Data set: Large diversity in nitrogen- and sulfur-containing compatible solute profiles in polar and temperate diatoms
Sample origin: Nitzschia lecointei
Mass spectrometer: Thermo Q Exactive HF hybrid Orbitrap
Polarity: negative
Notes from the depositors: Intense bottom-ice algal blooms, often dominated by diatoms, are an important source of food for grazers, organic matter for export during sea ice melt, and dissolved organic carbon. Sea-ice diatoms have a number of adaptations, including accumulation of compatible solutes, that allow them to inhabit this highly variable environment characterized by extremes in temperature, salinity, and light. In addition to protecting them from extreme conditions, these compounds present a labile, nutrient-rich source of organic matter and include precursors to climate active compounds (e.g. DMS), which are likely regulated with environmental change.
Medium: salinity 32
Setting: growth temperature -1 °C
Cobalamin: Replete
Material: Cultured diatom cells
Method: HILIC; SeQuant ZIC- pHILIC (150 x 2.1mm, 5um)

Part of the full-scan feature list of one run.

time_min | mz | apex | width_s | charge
17.51 | 110.024 | 1.2e5 | 9 | -
17.53 | 60.973 | 1.8e5 | 12 | -
17.53 | 192.972 | 8.4e4 | 7 | -
17.54 | 61.017 | 4.1e5 | 15 | -
17.54 | 176.932 | 1.7e5 | 75 | -
17.58 | 128.034 | 1.2e5 | 34 | -
17.58 | 102.055 | 1.0e5 | 10 | -
17.61 | 61.027 | 2.8e5 | 11 | -
17.61 | 137.940 | 1.5e5 | 13 | -
17.61 | 115.075 | 1.4e5 | 31 | -
17.61 | 89.023 | 1.1e5 | 6 | -
17.62 | 172.976 | 3.0e5 | 19 | -
17.62 | 174.974 | 1.0e5 | 6 | -
17.64 | 60.869 | 6.2e5 | 6 | -
17.64 | 72.992 | 1.0e5 | 7 | -
17.65 | 140.046 | 1.4e5 | 5 | -
17.65 | 174.067 | 1.1e5 | 8 | -
17.67 | 108.019 | 3.3e5 | 13 | -
17.67 | 190.073 | 1.9e5 | 23 | -
17.67 | 113.035 | 1.8e5 | 28 | -
17.67 | 152.046 | 1.7e5 | 11 | -
17.67 | 134.072 | 1.7e5 | 12 | -
17.67 | 110.043 | 1.7e5 | 33 | -
17.67 | 76.003 | 1.6e5 | 10 | -
17.67 | 146.035 | 1.6e5 | 10 | -
17.67 | 69.008 | 1.5e5 | 24 | -
17.67 | 146.071 | 1.5e5 | 9 | -
17.67 | 139.050 | 1.2e5 | 8 | -
17.69 | 61.027 | 3.2e5 | 5 | -
17.69 | 91.021 | 1.2e5 | 13 | -
17.69 | 165.078 | 9.8e4 | 10 | -
17.72 | 61.010 | 1.8e5 | 32 | -
17.72 | 127.050 | 1.1e5 | 5 | -
17.72 | 222.915 | 8.3e4 | 9 | -
17.73 | 227.489 | 1.9e5 | 20 | -
17.73 | 119.060 | 1.1e5 | 14 | -
17.75 | 60.947 | 4.1e5 | 13 | -
17.75 | 84.008 | 1.2e5 | 12 | -
17.75 | 192.972 | 1.0e5 | 8 | -
17.76 | 94.029 | 1.7e5 | 17 | -
17.76 | 100.039 | 1.3e5 | 22 | -
17.76 | 148.952 | 1.2e5 | 14 | -
17.76 | 104.024 | 1.0e5 | 8 | -
17.78 | 60.967 | 7.1e5 | 6 | -
17.80 | 61.017 | 4.4e5 | 8 | -
17.80 | 213.074 | 2.3e5 | 12 | -
17.81 | 61.027 | 3.0e5 | 12 | -
17.83 | 337.907 | 1.7e5 | 56 | -
17.83 | 99.008 | 1.1e5 | 22 | -
17.84 | 127.050 | 9.5e4 | 8 | -
17.86 | 112.998 | 1.6e5 | 53 | -
17.86 | 114.935 | 1.2e5 | 28 | -
17.87 | 60.869 | 6.8e5 | 5 | -
17.87 | 98.035 | 1.5e5 | 14 | -
17.87 | 184.062 | 1.1e5 | 7 | -
17.87 | 108.039 | 1.1e5 | 8 | -
17.87 | 193.073 | 1.1e5 | 12 | -
17.87 | 146.024 | 9.9e4 | 20 | -
17.87 | 110.024 | 8.8e4 | 25 | -
17.89 | 61.027 | 3.6e5 | 6 | -
17.89 | 238.949 | 1.8e5 | 17 | -
17.89 | 176.932 | 1.2e5 | 10 | -
17.92 | 128.034 | 1.3e5 | 19 | -
17.92 | 210.078 | 1.2e5 | 4 | -
17.94 | 88.003 | 1.5e5 | 29 | -
17.94 | 123.019 | 1.4e5 | 28 | -
17.94 | 72.008 | 1.2e5 | 32 | -
17.94 | 117.018 | 1.1e5 | 6 | -
17.95 | 143.107 | 1.6e5 | 15 | -
17.95 | 166.054 | 1.4e5 | 10 | -
17.97 | 60.869 | 6.6e5 | 8 | -
17.97 | 61.115 | 6.3e5 | 9 | -
17.97 | 60.967 | 5.7e5 | 8 | -
17.97 | 272.925 | 1.4e5 | 8 | -
17.97 | 188.057 | 9.5e4 | 13 | -
17.98 | 72.992 | 1.6e5 | 16 | -
17.98 | 188.954 | 1.5e5 | 74 | -
17.98 | 166.061 | 1.3e5 | 24 | -
17.98 | 110.043 | 1.1e5 | 8 | -
18.00 | 60.979 | 2.8e5 | 43 | -
18.00 | 73.028 | 1.5e5 | 12 | -
18.00 | 115.003 | 1.1e5 | 11 | -
18.02 | 61.004 | 2.5e5 | 26 | -
18.02 | 120.019 | 1.1e5 | 12 | -
18.03 | 116.024 | 1.5e5 | 15 | -
18.03 | 133.059 | 1.3e5 | 8 | -
18.03 | 148.952 | 8.1e4 | 8 | -
18.05 | 140.965 | 3.6e5 | 50 | -
18.05 | 227.492 | 2.2e5 | 45 | -
18.08 | 61.115 | 5.7e5 | 10 | -
18.08 | 60.869 | 5.7e5 | 13 | -
18.08 | 145.097 | 5.0e5 | 28 | -
18.09 | 173.046 | 2.2e5 | 18 | -
18.09 | 164.046 | 1.6e5 | 24 | -
18.09 | 140.046 | 1.4e5 | 25 | -
18.09 | 117.018 | 1.4e5 | 13 | -
18.09 | 94.029 | 1.3e5 | 10 | -
18.11 | 150.066 | 5.0e5 | 31 | -
18.11 | 249.970 | 1.2e5 | 24 | -
18.13 | 128.034 | 1.2e5 | 11 | -
18.14 | 256.947 | 9.5e4 | 16 | -
18.16 | 176.932 | 1.1e5 | 7 | -
18.17 | 192.972 | 1.0e5 | 10 | -
18.19 | 61.005 | 1.6e5 | 7 | -
18.20 | 133.059 | 1.2e5 | 10 | -
18.24 | 111.008 | 1.6e5 | 14 | -
18.24 | 204.089 | 8.2e4 | 8 | -
18.25 | 141.001 | 1.7e5 | 34 | -
18.27 | 131.035 | 6.8e5 | 5 | -
18.27 | 82.040 | 5.9e5 | 5 | -
18.27 | 124.051 | 4.7e5 | 8 | -
18.27 | 125.035 | 3.1e5 | 5 | -
18.27 | 121.040 | 3.1e5 | 8 | -
18.27 | 146.035 | 2.3e5 | 17 | -
18.27 | 152.046 | 2.2e5 | 10 | -
18.27 | 146.072 | 1.9e5 | 17 | -
18.27 | 173.083 | 1.7e5 | 38 | -
18.27 | 184.062 | 1.4e5 | 7 | -
18.27 | 165.077 | 1.3e5 | 7 | -
18.27 | 89.023 | 1.2e5 | 4 | -
18.27 | 280.906 | 1.1e5 | 18 | -
18.29 | 150.066 | 6.7e5 | 5 | -
18.29 | 107.024 | 6.7e5 | 5 | -
18.29 | 65.997 | 5.5e5 | 10 | -
18.29 | 157.051 | 5.4e5 | 5 | -
18.29 | 110.035 | 5.4e5 | 5 | -
18.29 | 93.008 | 5.0e5 | 10 | -
18.29 | 113.035 | 2.4e5 | 27 | -
18.29 | 94.029 | 1.8e5 | 12 | -
18.29 | 84.008 | 1.7e5 | 40 | -
18.29 | 84.019 | 1.6e5 | 14 | -
18.29 | 108.056 | 1.3e5 | 14 | -
18.30 | 101.060 | 1.3e5 | 21 | -
18.30 | 99.008 | 8.0e4 | 11 | -
18.32 | 134.981 | 2.0e5 | 79 | -
18.33 | 188.954 | 1.8e5 | 19 | -
18.35 | 60.869 | 6.3e5 | 8 | -
18.35 | 60.973 | 1.7e5 | 10 | -
18.35 | 157.012 | 9.7e4 | 10 | -
18.35 | 96.969 | 8.6e4 | 6 | -
18.36 | 60.967 | 5.2e5 | 11 | -
18.38 | 91.021 | 1.4e5 | 40 | -
18.38 | 100.039 | 1.3e5 | 29 | -
18.38 | 230.105 | 1.1e5 | 7 | -
18.39 | 108.019 | 4.3e5 | 5 | -
18.39 | 96.056 | 1.8e5 | 72 | -
18.39 | 134.071 | 1.6e5 | 26 | -
18.39 | 127.050 | 1.4e5 | 18 | -
18.39 | 94.004 | 1.3e5 | 8 | -
18.41 | 67.029 | 2.0e5 | 6 | -
18.43 | 60.869 | 6.3e5 | 4 | -
18.43 | 140.046 | 1.9e5 | 27 | -
18.43 | 176.932 | 1.1e5 | 8 | -
18.43 | 179.057 | 9.7e4 | 9 | -
18.46 | 118.941 | 1.4e5 | 7 | -
18.46 | 115.075 | 1.3e5 | 8 | -
18.46 | 89.023 | 1.1e5 | 8 | -
18.46 | 111.008 | 1.0e5 | 10 | -
18.47 | 114.935 | 1.3e5 | 23 | -
18.50 | 60.978 | 1.3e5 | 8 | -
18.53 | 100.039 | 1.3e5 | 13 | -
18.53 | 166.054 | 1.1e5 | 16 | -
18.55 | 61.115 | 6.9e5 | 9 | -
18.55 | 60.869 | 6.5e5 | 16 | -
18.55 | 61.027 | 2.0e5 | 6 | -
18.55 | 88.003 | 1.4e5 | 32 | -
18.57 | 227.489 | 2.2e5 | 27 | -
18.60 | 130.040 | 7.1e5 | 6 | -
18.60 | 133.051 | 5.9e5 | 27 | -
18.60 | 175.062 | 5.0e5 | 14 | -
18.60 | 61.017 | 4.8e5 | 21 | -
18.60 | 187.062 | 4.3e5 | 5 | -
18.60 | 147.067 | 3.9e5 | 16 | -
18.60 | 97.040 | 3.6e5 | 6 | -
18.60 | 108.056 | 2.2e5 | 6 | -
18.60 | 150.030 | 2.0e5 | 28 | -
18.60 | 139.050 | 2.0e5 | 8 | -
18.60 | 120.019 | 1.7e5 | 15 | -
18.60 | 94.029 | 1.5e5 | 13 | -
18.60 | 184.062 | 1.3e5 | 11 | -
18.60 | 110.024 | 1.3e5 | 15 | -
18.60 | 203.093 | 1.2e5 | 10 | -
18.60 | 204.089 | 9.4e4 | 6 | -
18.60 | 100.003 | 9.1e4 | 13 | -
18.61 | 61.027 | 2.9e5 | 17 | -
18.61 | 61.005 | 2.2e5 | 7 | -
18.61 | 171.012 | 1.5e5 | 106 | -
18.61 | 137.940 | 1.0e5 | 19 | -
18.61 | 118.941 | 9.0e4 | 9 | -
18.63 | 337.907 | 1.1e5 | 8 | -
18.63 | 101.060 | 9.7e4 | 10 | -
18.64 | 72.008 | 1.3e5 | 13 | -
18.64 | 135.067 | 1.1e5 | 10 | -
18.64 | 148.952 | 1.1e5 | 6 | -
18.64 | 191.093 | 9.5e4 | 6 | -
18.67 | 112.998 | 1.5e5 | 21 | -
18.69 | 61.115 | 6.8e5 | 14 | -
18.69 | 253.077 | 1.8e5 | 31 | -
18.72 | 60.957 | 2.3e5 | 7 | -
18.72 | 115.075 | 1.4e5 | 13 | -
